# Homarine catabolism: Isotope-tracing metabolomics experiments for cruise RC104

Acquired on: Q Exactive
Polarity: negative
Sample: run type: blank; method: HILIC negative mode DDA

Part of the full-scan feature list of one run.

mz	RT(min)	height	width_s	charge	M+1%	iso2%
61.9870	8.35	1.9e6	9	-	-	-
140.9644	8.35	1.3e5	85	-	-	-
61.0168	8.40	9.1e4	9	-	-	-
90.9700	8.47	3.7e5	64	-	-	-
214.0806	8.47	1.2e5	5	-	-	-
61.9953	8.49	1.6e6	5	-	-	-
165.8933	8.49	1.1e5	8	-	-	-
163.8954	8.49	1.0e5	8	-	-	-
61.1149	8.56	1.1e5	13	-	-	-
61.0004	8.58	2.1e5	16	-	-	-
214.0804	8.58	1.8e5	22	1	14	-
61.9870	8.62	2.0e6	10	-	-	-
145.0508	8.62	1.4e5	13	-	-	-
92.0240	8.62	1.1e5	14	-	-	-
180.8411	8.63	1.9e5	41	-	-	-
212.0544	8.63	1.1e5	53	-	-	-
65.0131	8.63	8.4e4	6	-	-	-
142.9160	8.66	2.6e6	52	-	-	-
140.9180	8.66	2.6e6	52	-	-	-
80.9154	8.68	1.2e7	52	-	-	-
78.9175	8.68	9.2e6	51	-	-	-
62.9960	8.68	2.3e6	115	-	-	-
178.8431	8.68	2.1e5	38	-	-	-
264.7361	8.68	1.1e5	12	-	-	-
262.7382	8.68	8.2e4	14	-	-	-
61.9951	8.70	2.8e6	109	-	-	-
61.1150	8.70	1.7e5	6	-	-	-
61.0168	8.71	1.5e5	11	-	-	-
212.0942	8.71	1.0e5	19	-	-	-
224.7621	8.73	1.5e5	54	-	-	-
95.9788	8.73	1.3e5	474	-	-	-
61.0165	8.76	1.2e5	11	-	-	-
82.0396	8.76	1.1e5	18	-	-	-
74.9924	8.78	6.4e5	50	-	-	-
303.6807	8.78	4.0e5	52	-	-	-
61.0006	8.86	1.9e5	16	-	-	-
83.0237	8.90	3.8e5	23	-	-	-
305.6787	8.90	2.2e5	52	-	-	-
301.6827	8.92	3.2e5	52	-	-	-
61.0167	8.92	1.6e5	8	-	-	-
299.6847	8.92	1.1e5	51	-	-	-
222.7640	8.97	2.0e5	56	-	-	-
61.0170	9.01	8.8e4	6	-	-	-
61.1149	9.02	1.4e5	15	-	-	-
306.6776	9.02	1.1e5	53	-	-	-
220.7660	9.02	9.1e4	55	-	-	-
184.8219	9.04	2.3e5	62	-	-	-
182.8240	9.07	5.0e5	63	-	-	-
107.0350	9.07	2.8e5	10	-	-	-
140.9644	9.07	9.7e4	46	-	-	-
105.0444	9.07	8.5e4	30	-	-	-
120.0554	9.07	8.4e4	9	-	-	-
106.0397	9.09	1.3e6	21	-	-	-
109.0394	9.09	3.0e5	23	-	-	-
91.0288	9.09	1.9e5	46	-	-	-
132.0555	9.09	1.9e5	13	-	-	-
296.6856	9.09	1.3e5	48	-	-	-
92.0241	9.09	1.2e5	13	-	-	-
145.0508	9.09	1.2e5	19	-	-	-
82.0284	9.09	1.1e5	24	-	-	-
61.0005	9.13	1.6e5	9	-	-	-
214.0809	9.13	1.3e5	44	-	-	-
304.6799	9.13	1.3e5	55	-	-	-
61.9870	9.15	1.8e6	24	-	-	-
294.6877	9.15	1.1e5	50	-	-	-
74.9925	9.17	8.3e5	67	1	12	-
90.9700	9.20	4.7e5	66	-	-	-
180.8260	9.20	2.5e5	61	-	-	-
212.0939	9.20	9.3e4	9	-	-	-
61.0168	9.21	1.4e5	9	-	-	-
61.0007	9.21	1.4e5	6	-	-	-
302.6822	9.21	1.1e5	53	-	-	-
61.1150	9.28	1.1e5	46	-	-	-
212.0547	9.28	9.3e4	10	-	-	-
132.9831	9.30	1.5e5	43	-	-	-
61.0177	9.32	9.3e4	10	-	-	-
76.9900	9.38	1.4e5	75	-	-	-
250.7384	9.38	9.7e4	8	-	-	-
257.7332	9.41	1.1e5	13	-	-	-
259.7311	9.41	9.6e4	14	-	-	-
178.8144	9.43	8.5e4	25	-	-	-
61.0004	9.47	1.4e5	6	-	-	-
209.9483	9.53	5.9e5	15	1	12	13
197.8071	9.53	2.6e5	36	-	-	-
195.8100	9.53	2.1e5	36	-	-	-
61.0006	9.53	1.4e5	12	-	-	-
201.8576	9.55	8.1e4	20	-	-	-
184.9263	9.57	4.4e5	24	1	8	11
199.8042	9.57	1.3e5	37	-	-	-
134.8934	9.62	3.9e5	104	-	-	-
136.8904	9.62	1.2e5	56	-	-	-
182.9291	9.64	1.0e6	28	1	12	-
214.0806	9.68	1.2e5	10	-	-	-
169.8325	9.70	1.4e5	40	-	-	-
61.0004	9.70	1.3e5	3	-	-	-
61.0167	9.71	1.5e5	10	-	-	-
174.8384	9.74	2.9e5	22	1	12	62
172.8406	9.75	2.5e5	22	-	-	-
61.0167	9.78	1.1e5	8	-	-	-
134.8648	9.78	9.8e4	104	-	-	-
